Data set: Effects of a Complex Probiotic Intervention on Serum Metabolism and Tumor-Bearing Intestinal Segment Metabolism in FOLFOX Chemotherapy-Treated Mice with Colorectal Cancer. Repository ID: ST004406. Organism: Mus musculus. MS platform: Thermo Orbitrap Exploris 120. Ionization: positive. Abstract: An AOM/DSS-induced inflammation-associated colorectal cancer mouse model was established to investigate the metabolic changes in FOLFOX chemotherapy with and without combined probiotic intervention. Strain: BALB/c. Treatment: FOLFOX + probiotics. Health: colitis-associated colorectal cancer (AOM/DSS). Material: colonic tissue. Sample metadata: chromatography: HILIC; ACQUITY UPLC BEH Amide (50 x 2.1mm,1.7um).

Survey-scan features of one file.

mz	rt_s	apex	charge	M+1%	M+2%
360.249	178	5.8e5	-	-	-
286.114	178	5.4e5	-	-	-
85.027	178	4.2e5	-	-	-
85.030	178	3.0e6	-	-	-
323.218	178	2.9e6	-	-	-
145.049	178	2.1e6	-	-	-
144.102	178	8.9e5	-	-	-
307.222	178	7.7e5	-	-	-
329.032	178	6.1e5	-	-	-
100.111	178	3.7e5	-	-	-
790.559	178	3.6e5	-	-	-
323.039	179	1.9e6	-	-	-
201.934	179	6.1e5	-	-	-
160.901	180	2.5e6	-	-	-
350.896	180	3.8e5	-	-	-
438.033	180	2.9e6	-	-	-
387.936	180	2.8e6	-	-	-
183.005	180	2.8e6	-	-	-
278.952	180	2.7e6	1	14	28
218.943	180	2.5e6	-	-	-
203.175	180	2.3e6	-	-	-
376.929	180	2.2e6	1	22	39
140.047	180	2.0e6	-	-	-
289.959	180	1.9e6	-	-	-
294.929	180	1.8e6	-	-	-
119.118	180	1.3e6	-	-	-
193.998	180	9.4e5	-	-	-
389.934	180	8.9e5	-	-	-
279.110	180	8.6e5	-	-	-
136.931	180	8.6e5	-	-	-
274.910	180	6.5e5	-	-	-
427.871	180	5.6e5	-	-	-
193.961	180	4.8e5	-	-	-
189.967	180	4.7e5	-	-	-
220.941	180	3.5e5	-	-	-
772.525	180	2.9e5	-	-	-
291.975	180	2.6e5	-	-	-
257.993	180	2.1e5	-	-	-
316.920	181	3.0e6	1	8	23
392.906	181	1.3e6	1	14	23
485.913	181	1.1e6	-	-	-
156.042	181	9.4e5	-	-	-
583.890	181	8.8e5	-	-	-
474.906	181	7.9e5	-	-	-
490.883	181	5.9e5	-	-	-
634.767	181	4.2e5	-	-	-
112.896	181	4.1e5	-	-	-
208.013	181	3.1e5	-	-	-
389.951	181	3.1e5	-	-	-
851.639	181	2.3e5	-	-	-
962.683	182	2.9e6	-	-	-
414.897	182	2.1e6	-	-	-
318.878	182	1.8e6	-	-	-
512.874	182	1.3e6	-	-	-
388.860	182	1.2e6	-	-	-
767.718	182	1.2e6	-	-	-
835.682	182	9.5e5	1	77	-
804.673	182	9.1e5	-	-	-
1062.637	182	8.9e5	-	-	-
122.924	182	8.9e5	-	-	-
610.851	182	8.8e5	-	-	-
220.901	182	8.0e5	-	-	-
166.951	182	7.8e5	-	-	-
737.707	182	7.8e5	-	-	-
728.761	182	7.4e5	-	-	-
294.879	182	7.0e5	-	-	-
432.851	182	6.8e5	-	-	-
416.895	182	6.7e5	-	-	-
390.858	182	6.4e5	-	-	-
194.905	182	6.1e5	-	-	-
534.805	182	6.0e5	-	-	-
320.876	182	6.0e5	-	-	-
237.892	182	5.7e5	-	-	-
514.872	182	5.2e5	-	-	-
904.638	182	5.1e5	-	-	-
572.882	182	4.7e5	-	-	-
416.855	182	4.5e5	-	-	-
476.904	182	4.3e5	-	-	-
867.676	182	4.1e5	-	-	-
433.844	182	4.0e5	-	-	-
588.811	182	3.9e5	-	-	-
650.786	182	3.9e5	-	-	-
614.811	182	3.3e5	-	-	-
708.828	182	3.1e5	-	-	-
308.850	182	2.8e5	-	-	-
670.859	182	2.5e5	-	-	-
748.764	182	2.4e5	-	-	-
176.891	182	2.3e5	-	-	-
334.865	182	2.2e5	-	-	-
138.931	182	2.2e5	-	-	-
432.792	182	2.0e5	-	-	-
79.990	182	2.0e5	-	-	-
434.867	182	2.8e6	-	-	-
238.913	182	2.8e6	-	-	-
960.691	182	2.3e6	-	-	-
768.701	182	1.9e6	1	24	-
964.666	182	1.5e6	-	-	-
140.936	182	1.2e6	-	-	-
865.696	182	1.1e6	-	-	-
376.826	182	1.1e6	-	-	-
334.873	182	1.0e6	-	-	-
474.803	182	1.0e6	-	-	-
624.750	182	9.5e5	-	-	-
570.760	182	9.5e5	-	-	-
608.718	182	9.5e5	-	-	-
966.646	182	8.1e5	-	-	-
786.696	182	7.2e5	-	-	-
706.695	182	6.5e5	-	-	-
738.695	182	6.4e5	1	46	-
572.784	182	5.8e5	-	-	-
610.720	182	5.7e5	-	-	-
612.813	182	5.4e5	-	-	-
490.833	182	5.2e5	-	-	-
335.868	182	4.7e5	-	-	-
454.832	182	4.5e5	-	-	-
688.718	182	4.2e5	-	-	-
516.832	182	4.1e5	-	-	-
722.728	182	4.0e5	-	-	-
588.859	182	3.5e5	-	-	-
689.708	182	3.5e5	-	-	-
334.919	182	3.4e5	-	-	-
756.678	182	3.3e5	-	-	-
362.904	182	3.3e5	-	-	-
552.809	182	3.2e5	-	-	-
574.880	182	2.8e5	-	-	-
534.825	182	2.6e5	-	-	-
222.899	182	2.5e5	-	-	-
77.928	182	2.5e5	-	-	-
690.700	182	2.4e5	-	-	-
456.830	182	2.1e5	-	-	-
94.925	182	2.1e5	-	-	-
70.087	182	1.9e5	-	-	-
472.785	183	2.9e6	1	10	41
428.796	183	2.5e6	1	6	49
630.782	183	2.4e6	1	14	43
668.737	183	2.1e6	1	24	53
532.805	183	1.5e6	-	-	-
139.915	183	9.0e5	-	-	-
526.773	183	8.6e5	-	-	-
806.653	183	7.9e5	1	51	-
378.842	183	7.7e5	-	-	-
741.530	183	7.4e5	1	48	-
280.865	183	7.1e5	-	-	-
380.839	183	5.7e5	-	-	-
572.762	183	5.3e5	-	-	-
730.741	183	3.6e5	-	-	-
512.740	183	3.4e5	-	-	-
839.507	183	3.0e5	-	-	-
334.814	183	2.9e5	-	-	-
870.501	183	2.4e5	-	-	-
375.803	183	2.2e5	-	-	-
566.708	183	1.9e5	-	-	-
412.764	184	2.7e6	-	-	-
180.871	184	2.3e6	-	-	-
274.852	184	2.0e6	-	-	-
374.809	184	1.3e6	-	-	-
632.761	184	1.2e6	-	-	-
474.764	184	1.2e6	-	-	-
634.741	184	7.7e5	-	-	-
182.888	184	7.6e5	-	-	-
510.741	184	7.0e5	-	-	-
222.823	184	6.7e5	-	-	-
534.784	184	6.3e5	-	-	-
672.697	184	5.8e5	-	-	-
276.850	184	5.3e5	-	-	-
572.740	184	4.9e5	-	-	-
356.855	184	4.8e5	-	-	-
184.885	184	4.4e5	-	-	-
376.807	184	4.3e5	-	-	-
138.919	184	3.9e5	-	-	-
224.821	184	3.7e5	-	-	-
282.862	184	3.3e5	-	-	-
203.982	184	3.1e5	-	-	-
769.561	184	2.6e5	-	-	-
140.877	184	2.5e5	-	-	-
536.785	184	2.4e5	-	-	-
416.761	184	2.3e5	-	-	-
468.731	184	2.2e5	-	-	-
86.909	184	2.4e6	-	-	-
414.762	184	1.1e6	-	-	-
636.718	184	6.5e5	-	-	-
674.676	184	5.5e5	-	-	-
476.763	184	5.1e5	-	-	-
774.633	184	3.7e5	-	-	-
574.719	184	3.7e5	-	-	-
536.764	184	3.5e5	-	-	-
772.655	184	3.5e5	-	-	-
512.719	184	3.1e5	-	-	-
232.842	185	2.9e6	-	-	-
370.754	185	2.4e6	-	-	-
376.788	185	1.2e6	-	-	-
276.831	185	9.5e5	-	-	-
234.840	185	9.2e5	-	-	-
478.742	185	7.3e5	-	-	-
378.786	185	4.8e5	-	-	-
318.783	185	4.4e5	-	-	-
338.831	185	3.2e5	-	-	-
278.829	185	3.0e5	-	-	-
120.966	185	2.8e5	-	-	-
438.788	185	2.7e5	-	-	-
